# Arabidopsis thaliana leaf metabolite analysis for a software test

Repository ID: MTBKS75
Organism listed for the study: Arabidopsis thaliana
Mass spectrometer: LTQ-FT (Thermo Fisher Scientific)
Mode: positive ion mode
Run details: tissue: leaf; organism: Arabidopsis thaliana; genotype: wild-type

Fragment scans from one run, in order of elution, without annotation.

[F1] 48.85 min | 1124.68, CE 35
mz 995.56 intens 7, mz 1065.55 intens 43, mz 1066.57 intens 100, mz 1105.60 intens 9, mz 1106.69 intens 27

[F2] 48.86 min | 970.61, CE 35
mz 485.22 intens 8, mz 494.32 intens 26, mz 495.57 intens 24, mz 506.44 intens 12, mz 552.29 intens 15, mz 612.97 intens 13, mz 645.64 intens 10, mz 647.61 intens 15, mz 657.34 intens 45, mz 659.40 intens 37, mz 660.56 intens 54, mz 661.50 intens 22, mz 671.51 intens 11, mz 687.41 intens 31, mz 693.42 intens 13, mz 713.50 intens 75, mz 714.39 intens 100, mz 716.55 intens 11, mz 741.23 intens 27, mz 755.76 intens 7, mz 789.64 intens 8, mz 808.77 intens 16, mz 825.51 intens 13, mz 884.57 intens 8, mz 899.58 intens 14, mz 910.74 intens 21, mz 952.00 intens 36, mz 952.62 intens 10

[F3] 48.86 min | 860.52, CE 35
mz 349.24 intens 4, mz 519.29 intens 7, mz 533.24 intens 100, mz 534.21 intens 42, mz 567.29 intens 68, mz 568.31 intens 36, mz 581.27 intens 10, mz 582.26 intens 4, mz 697.47 intens 4

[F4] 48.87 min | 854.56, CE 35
mz 533.25 intens 100, mz 534.25 intens 47, mz 561.26 intens 48, mz 562.26 intens 26

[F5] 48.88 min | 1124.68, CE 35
mz 995.64 intens 6, mz 1065.80 intens 29, mz 1066.64 intens 100, mz 1105.74 intens 5, mz 1106.66 intens 26

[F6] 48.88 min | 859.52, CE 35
mz 519.25 intens 8, mz 533.21 intens 100, mz 534.19 intens 4, mz 567.30 intens 80, mz 581.24 intens 16

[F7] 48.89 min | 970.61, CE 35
mz 522.14 intens 15, mz 551.62 intens 13, mz 657.16 intens 59, mz 658.42 intens 35, mz 659.43 intens 31, mz 660.35 intens 69, mz 685.32 intens 13, mz 687.96 intens 20, mz 692.51 intens 22, mz 706.23 intens 14, mz 713.38 intens 45, mz 714.30 intens 100, mz 718.65 intens 18, mz 771.13 intens 15, mz 808.39 intens 25, mz 827.55 intens 13, mz 840.45 intens 19, mz 854.31 intens 27, mz 856.55 intens 26, mz 870.44 intens 34, mz 881.59 intens 36, mz 882.23 intens 20, mz 885.69 intens 15, mz 889.03 intens 21, mz 906.74 intens 24, mz 909.67 intens 14, mz 910.64 intens 13, mz 912.89 intens 27

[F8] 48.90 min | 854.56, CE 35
mz 533.31 intens 100, mz 534.35 intens 88, mz 535.36 intens 5, mz 561.28 intens 44, mz 562.21 intens 49, mz 692.67 intens 4

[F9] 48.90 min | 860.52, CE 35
mz 519.23 intens 12, mz 520.24 intens 5, mz 533.25 intens 100, mz 534.26 intens 48, mz 567.25 intens 83, mz 568.28 intens 47, mz 581.22 intens 23, mz 582.31 intens 14, mz 697.35 intens 4, mz 698.48 intens 6

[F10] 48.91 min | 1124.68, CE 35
mz 995.66 intens 8, mz 1065.72 intens 27, mz 1066.59 intens 100, mz 1106.63 intens 26

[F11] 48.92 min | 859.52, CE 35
mz 519.24 intens 14, mz 533.22 intens 100, mz 534.25 intens 5, mz 567.25 intens 89, mz 581.27 intens 36, mz 697.39 intens 6, mz 829.54 intens 5

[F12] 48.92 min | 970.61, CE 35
mz 362.38 intens 8, mz 363.07 intens 9, mz 405.18 intens 7, mz 406.28 intens 6, mz 498.43 intens 17, mz 551.41 intens 13, mz 552.45 intens 7, mz 650.76 intens 6, mz 656.80 intens 10, mz 658.22 intens 19, mz 659.44 intens 48, mz 660.40 intens 35, mz 678.04 intens 5, mz 713.33 intens 100, mz 714.33 intens 96, mz 715.35 intens 15, mz 726.38 intens 5, mz 742.43 intens 7, mz 808.56 intens 12, mz 813.32 intens 7, mz 852.52 intens 12, mz 869.41 intens 6, mz 881.41 intens 13, mz 923.95 intens 12, mz 934.35 intens 12, mz 936.57 intens 6, mz 951.52 intens 6, mz 952.51 intens 19

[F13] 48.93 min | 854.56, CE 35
mz 533.25 intens 93, mz 534.22 intens 100, mz 535.19 intens 7, mz 561.30 intens 45, mz 562.39 intens 47, mz 692.43 intens 5

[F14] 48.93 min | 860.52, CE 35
mz 363.27 intens 6, mz 497.18 intens 5, mz 519.26 intens 20, mz 520.22 intens 8, mz 533.24 intens 100, mz 534.21 intens 36, mz 567.28 intens 90, mz 568.27 intens 37, mz 581.22 intens 45, mz 582.32 intens 17, mz 697.38 intens 4

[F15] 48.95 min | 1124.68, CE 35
mz 994.75 intens 4, mz 995.58 intens 6, mz 1038.54 intens 5, mz 1065.61 intens 39, mz 1066.63 intens 100, mz 1105.76 intens 11, mz 1106.61 intens 24

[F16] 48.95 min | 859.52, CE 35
mz 349.19 intens 4, mz 363.18 intens 7, mz 497.11 intens 8, mz 519.27 intens 25, mz 533.22 intens 100, mz 534.20 intens 6, mz 537.40 intens 5, mz 567.27 intens 98, mz 568.24 intens 5, mz 581.26 intens 73, mz 697.54 intens 6, mz 775.43 intens 4

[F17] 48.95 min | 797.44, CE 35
mz 449.28 intens 5, mz 505.18 intens 100, mz 506.25 intens 4, mz 533.22 intens 12

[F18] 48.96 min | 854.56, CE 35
mz 533.30 intens 100, mz 534.26 intens 67, mz 561.27 intens 46, mz 562.31 intens 28, mz 625.57 intens 5, mz 657.11 intens 5, mz 691.44 intens 4, mz 794.90 intens 4

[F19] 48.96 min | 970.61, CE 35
mz 551.18 intens 5, mz 552.12 intens 11, mz 572.07 intens 9, mz 640.56 intens 5, mz 646.27 intens 8, mz 657.59 intens 9, mz 658.48 intens 13, mz 659.35 intens 29, mz 660.27 intens 49, mz 661.53 intens 4, mz 671.57 intens 7, mz 679.38 intens 7, mz 711.78 intens 7, mz 713.37 intens 79, mz 714.34 intens 100, mz 715.23 intens 8, mz 741.53 intens 4, mz 795.51 intens 4, mz 807.84 intens 21, mz 808.62 intens 19, mz 832.39 intens 12, mz 867.00 intens 8, mz 881.69 intens 9, mz 910.43 intens 7, mz 911.48 intens 6, mz 912.56 intens 9, mz 951.77 intens 17, mz 952.97 intens 13

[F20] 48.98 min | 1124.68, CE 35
mz 995.63 intens 6, mz 1065.83 intens 24, mz 1066.65 intens 100, mz 1105.95 intens 4, mz 1106.64 intens 27

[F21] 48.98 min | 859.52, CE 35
mz 349.31 intens 4, mz 363.23 intens 9, mz 497.20 intens 14, mz 519.24 intens 39, mz 533.22 intens 99, mz 534.20 intens 4, mz 567.27 intens 90, mz 568.35 intens 5, mz 581.26 intens 100, mz 697.44 intens 9, mz 775.33 intens 9

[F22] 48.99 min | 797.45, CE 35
mz 449.22 intens 6, mz 505.19 intens 100, mz 533.20 intens 16

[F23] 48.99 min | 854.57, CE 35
mz 316.19 intens 5, mz 328.08 intens 5, mz 397.40 intens 4, mz 415.32 intens 6, mz 533.23 intens 100, mz 534.27 intens 88, mz 535.23 intens 24, mz 561.35 intens 86, mz 562.28 intens 71, mz 563.39 intens 5, mz 571.46 intens 13, mz 625.23 intens 6, mz 628.20 intens 12, mz 629.46 intens 5, mz 631.09 intens 5, mz 657.45 intens 11, mz 679.83 intens 7, mz 682.37 intens 4, mz 692.29 intens 6, mz 695.05 intens 4, mz 752.48 intens 6, mz 782.19 intens 5, mz 795.44 intens 16, mz 818.29 intens 8, mz 823.46 intens 6, mz 835.58 intens 10, mz 836.63 intens 7, mz 837.55 intens 6

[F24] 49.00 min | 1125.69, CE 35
mz 995.67 intens 6, mz 1066.61 intens 100, mz 1067.59 intens 41, mz 1106.57 intens 22, mz 1107.61 intens 12

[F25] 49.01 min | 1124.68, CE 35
mz 995.55 intens 7, mz 1038.64 intens 4, mz 1065.55 intens 46, mz 1066.58 intens 100, mz 1105.58 intens 10, mz 1106.61 intens 26

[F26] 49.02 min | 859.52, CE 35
mz 349.40 intens 4, mz 363.28 intens 10, mz 497.19 intens 10, mz 519.27 intens 39, mz 533.24 intens 62, mz 567.22 intens 73, mz 568.32 intens 5, mz 581.27 intens 100, mz 697.47 intens 10, mz 775.50 intens 7

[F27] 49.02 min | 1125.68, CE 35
mz 996.60 intens 7, mz 1039.57 intens 4, mz 1066.02 intens 9, mz 1066.79 intens 43, mz 1067.65 intens 100, mz 1106.60 intens 6, mz 1107.60 intens 30

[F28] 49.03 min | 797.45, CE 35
mz 449.15 intens 5, mz 505.20 intens 100, mz 533.22 intens 23

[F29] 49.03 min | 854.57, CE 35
mz 283.24 intens 6, mz 342.30 intens 7, mz 357.07 intens 7, mz 447.73 intens 7, mz 505.24 intens 9, mz 533.32 intens 100, mz 534.28 intens 79, mz 535.29 intens 26, mz 561.24 intens 98, mz 562.26 intens 26, mz 563.34 intens 13, mz 571.42 intens 17, mz 576.27 intens 10, mz 593.60 intens 7, mz 627.54 intens 15, mz 652.49 intens 10, mz 653.18 intens 8, mz 657.34 intens 8, mz 682.26 intens 6, mz 778.76 intens 9, mz 794.36 intens 8, mz 795.23 intens 21, mz 796.53 intens 14, mz 804.85 intens 7, mz 805.97 intens 9, mz 808.32 intens 12, mz 822.89 intens 11, mz 836.12 intens 34

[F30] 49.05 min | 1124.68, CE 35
mz 995.65 intens 7, mz 1038.63 intens 4, mz 1065.58 intens 31, mz 1066.57 intens 100, mz 1105.76 intens 9, mz 1106.64 intens 24

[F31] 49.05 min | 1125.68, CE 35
mz 995.57 intens 7, mz 996.60 intens 7, mz 1039.73 intens 5, mz 1065.81 intens 9, mz 1066.67 intens 93, mz 1067.61 intens 100, mz 1097.67 intens 4, mz 1106.60 intens 19, mz 1107.60 intens 31

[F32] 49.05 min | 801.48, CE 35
mz 305.28 intens 4, mz 491.26 intens 7, mz 492.37 intens 6, mz 519.30 intens 67, mz 523.20 intens 100, mz 524.18 intens 5, mz 731.47 intens 4

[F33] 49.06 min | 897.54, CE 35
mz 505.27 intens 7, mz 521.20 intens 5, mz 533.31 intens 48, mz 605.26 intens 100, mz 633.22 intens 4, mz 797.43 intens 6, mz 813.38 intens 18

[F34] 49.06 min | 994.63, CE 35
mz 521.39 intens 7, mz 522.21 intens 8, mz 551.40 intens 7, mz 683.33 intens 100, mz 684.34 intens 48, mz 685.38 intens 7, mz 701.38 intens 5, mz 711.39 intens 7, mz 713.24 intens 91, mz 714.33 intens 26, mz 768.59 intens 6, mz 795.27 intens 4, mz 831.38 intens 25, mz 832.46 intens 11, mz 853.69 intens 5, mz 863.02 intens 10, mz 863.67 intens 33, mz 976.30 intens 6

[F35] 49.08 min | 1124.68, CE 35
mz 995.57 intens 8, mz 1038.55 intens 4, mz 1065.75 intens 36, mz 1066.63 intens 100, mz 1096.64 intens 4, mz 1105.85 intens 7, mz 1106.63 intens 25

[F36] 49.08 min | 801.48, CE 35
mz 305.17 intens 4, mz 491.25 intens 9, mz 492.24 intens 9, mz 519.23 intens 61, mz 523.20 intens 100, mz 731.35 intens 5

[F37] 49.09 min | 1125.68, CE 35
mz 996.56 intens 8, mz 1039.60 intens 5, mz 1066.69 intens 23, mz 1067.60 intens 100, mz 1107.08 intens 7, mz 1107.74 intens 25

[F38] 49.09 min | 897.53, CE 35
mz 505.31 intens 9, mz 521.31 intens 5, mz 533.19 intens 44, mz 605.23 intens 100, mz 745.38 intens 4, mz 813.30 intens 16

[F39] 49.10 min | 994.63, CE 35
mz 521.36 intens 7, mz 534.20 intens 6, mz 540.40 intens 5, mz 552.41 intens 8, mz 595.62 intens 4, mz 683.27 intens 81, mz 684.34 intens 47, mz 685.29 intens 12, mz 686.38 intens 5, mz 696.52 intens 9, mz 701.29 intens 9, mz 703.30 intens 5, mz 711.14 intens 5, mz 713.29 intens 100, mz 714.35 intens 39, mz 715.33 intens 5, mz 765.41 intens 7, mz 785.44 intens 5, mz 819.41 intens 13, mz 831.41 intens 17, mz 832.20 intens 9, mz 833.00 intens 6, mz 863.49 intens 52, mz 924.50 intens 9

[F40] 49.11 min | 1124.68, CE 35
mz 994.60 intens 4, mz 995.72 intens 7, mz 1038.73 intens 4, mz 1065.57 intens 56, mz 1066.58 intens 100, mz 1096.57 intens 4, mz 1105.65 intens 13, mz 1106.64 intens 27

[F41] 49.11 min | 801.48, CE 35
mz 305.14 intens 5, mz 491.21 intens 8, mz 492.23 intens 11, mz 519.26 intens 64, mz 523.17 intens 100, mz 550.18 intens 5, mz 731.21 intens 4

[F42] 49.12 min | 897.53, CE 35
mz 505.28 intens 7, mz 521.25 intens 5, mz 533.29 intens 45, mz 605.29 intens 100, mz 735.44 intens 4, mz 745.32 intens 5, mz 797.38 intens 6, mz 813.39 intens 16

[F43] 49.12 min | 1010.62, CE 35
mz 521.11 intens 30, mz 625.76 intens 55, mz 651.44 intens 100, mz 657.55 intens 39, mz 684.34 intens 36, mz 685.57 intens 71, mz 686.53 intens 30, mz 697.47 intens 78, mz 698.62 intens 78, mz 717.38 intens 88, mz 726.93 intens 58, mz 727.71 intens 56, mz 728.64 intens 24, mz 730.20 intens 26, mz 731.82 intens 62, mz 807.23 intens 35, mz 808.94 intens 41, mz 827.23 intens 37, mz 837.38 intens 26, mz 848.13 intens 27, mz 853.51 intens 33, mz 884.84 intens 29, mz 906.30 intens 28, mz 919.55 intens 32, mz 936.14 intens 29, mz 952.03 intens 39, mz 986.59 intens 38, mz 991.78 intens 57

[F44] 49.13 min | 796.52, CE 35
mz 449.26 intens 5, mz 477.28 intens 10, mz 505.21 intens 100, mz 533.24 intens 73

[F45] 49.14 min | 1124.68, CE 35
mz 994.50 intens 6, mz 995.56 intens 7, mz 1038.62 intens 4, mz 1065.59 intens 82, mz 1066.59 intens 100, mz 1096.67 intens 4, mz 1105.61 intens 17, mz 1106.62 intens 25

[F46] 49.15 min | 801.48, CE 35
mz 305.19 intens 5, mz 491.15 intens 12, mz 492.21 intens 16, mz 519.28 intens 63, mz 523.22 intens 100, mz 550.22 intens 10, mz 731.46 intens 5

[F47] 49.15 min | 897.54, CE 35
mz 505.19 intens 11, mz 521.31 intens 4, mz 533.20 intens 44, mz 605.28 intens 100, mz 633.26 intens 6, mz 745.28 intens 4, mz 813.34 intens 18

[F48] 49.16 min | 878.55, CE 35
mz 303.11 intens 10, mz 495.36 intens 12, mz 520.24 intens 20, mz 521.36 intens 38, mz 523.39 intens 12, mz 538.13 intens 11, mz 551.24 intens 92, mz 552.40 intens 73, mz 553.45 intens 21, mz 567.21 intens 100, mz 568.31 intens 63, mz 569.47 intens 16, mz 595.15 intens 15, mz 598.37 intens 11, mz 599.32 intens 11, mz 649.63 intens 19, mz 695.50 intens 18, mz 802.52 intens 13, mz 810.35 intens 17, mz 815.28 intens 25, mz 829.95 intens 11, mz 831.41 intens 11, mz 834.29 intens 15, mz 845.55 intens 42, mz 846.42 intens 48, mz 859.72 intens 10, mz 860.48 intens 20, mz 861.45 intens 16

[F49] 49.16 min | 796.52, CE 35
mz 449.17 intens 6, mz 477.22 intens 10, mz 505.30 intens 82, mz 533.29 intens 100

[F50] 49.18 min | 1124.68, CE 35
mz 995.61 intens 7, mz 1038.60 intens 4, mz 1065.74 intens 45, mz 1066.63 intens 100, mz 1096.60 intens 4, mz 1105.66 intens 8, mz 1106.63 intens 30

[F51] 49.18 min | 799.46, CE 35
mz 331.24 intens 9, mz 491.22 intens 100, mz 506.23 intens 4, mz 521.38 intens 4, mz 534.34 intens 4, mz 549.22 intens 40, mz 781.30 intens 17
